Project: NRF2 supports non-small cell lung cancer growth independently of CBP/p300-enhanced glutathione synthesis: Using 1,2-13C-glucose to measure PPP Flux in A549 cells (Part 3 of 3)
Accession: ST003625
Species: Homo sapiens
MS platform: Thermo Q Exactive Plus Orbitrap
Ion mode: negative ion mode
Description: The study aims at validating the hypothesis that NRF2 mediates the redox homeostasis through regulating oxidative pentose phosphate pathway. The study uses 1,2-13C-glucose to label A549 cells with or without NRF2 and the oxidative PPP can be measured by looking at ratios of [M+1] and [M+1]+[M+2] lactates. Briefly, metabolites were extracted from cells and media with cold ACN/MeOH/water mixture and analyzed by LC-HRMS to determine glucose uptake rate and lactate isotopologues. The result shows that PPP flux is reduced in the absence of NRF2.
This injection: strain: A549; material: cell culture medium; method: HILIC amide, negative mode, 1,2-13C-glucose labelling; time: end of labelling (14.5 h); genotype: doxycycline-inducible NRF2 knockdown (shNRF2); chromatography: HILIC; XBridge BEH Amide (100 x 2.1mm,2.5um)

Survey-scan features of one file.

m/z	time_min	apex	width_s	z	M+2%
678.297	0.92	1.4e5	2	-	-
110.035	0.92	1.2e5	12	-	-
120.037	0.92	1.0e5	6	-	-
128.009	0.92	1.0e5	5	-	-
447.135	0.92	1.0e5	2	-	-
445.085	0.92	1.0e5	4	-	-
157.050	0.92	9.9e4	5	-	-
241.181	0.92	8.9e4	35	-	-
655.122	0.92	8.9e4	3	-	-
595.102	0.92	8.7e4	2	-	-
257.939	0.92	3.5e5	5	-	-
280.945	0.92	2.1e5	3	-	-
259.936	0.92	1.5e5	5	-	-
381.374	0.92	1.1e5	3	-	-
580.340	0.92	1.1e5	2	-	-
499.358	0.92	8.4e4	2	-	-
95.980	0.92	8.2e4	4	-	-
346.260	0.92	7.6e4	13	-	-
225.062	0.93	1.1e6	4	-	-
367.358	0.93	2.3e5	3	-	-
521.083	0.93	2.3e5	4	-	-
171.831	0.93	1.9e5	10	-	-
354.855	0.93	1.8e5	2	-	-
467.214	0.93	1.3e5	2	-	-
655.421	0.93	1.2e5	3	-	-
255.026	0.93	1.1e5	5	-	-
188.971	0.93	9.7e4	6	-	-
155.873	0.93	8.9e4	3	-	-
523.080	0.93	8.6e4	2	-	-
671.269	0.93	7.7e4	2	-	-
166.039	0.93	9.7e5	4	-	-
248.962	0.93	6.9e5	76	-	-
149.008	0.93	5.4e5	4	-	-
527.235	0.93	4.3e5	2	1	-
248.849	0.93	3.8e5	2	-	-
235.064	0.93	3.0e5	3	-	-
352.858	0.93	2.5e5	2	-	-
325.311	0.93	2.4e5	2	-	-
388.816	0.93	2.4e5	2	-	-
386.819	0.93	2.2e5	2	-	-
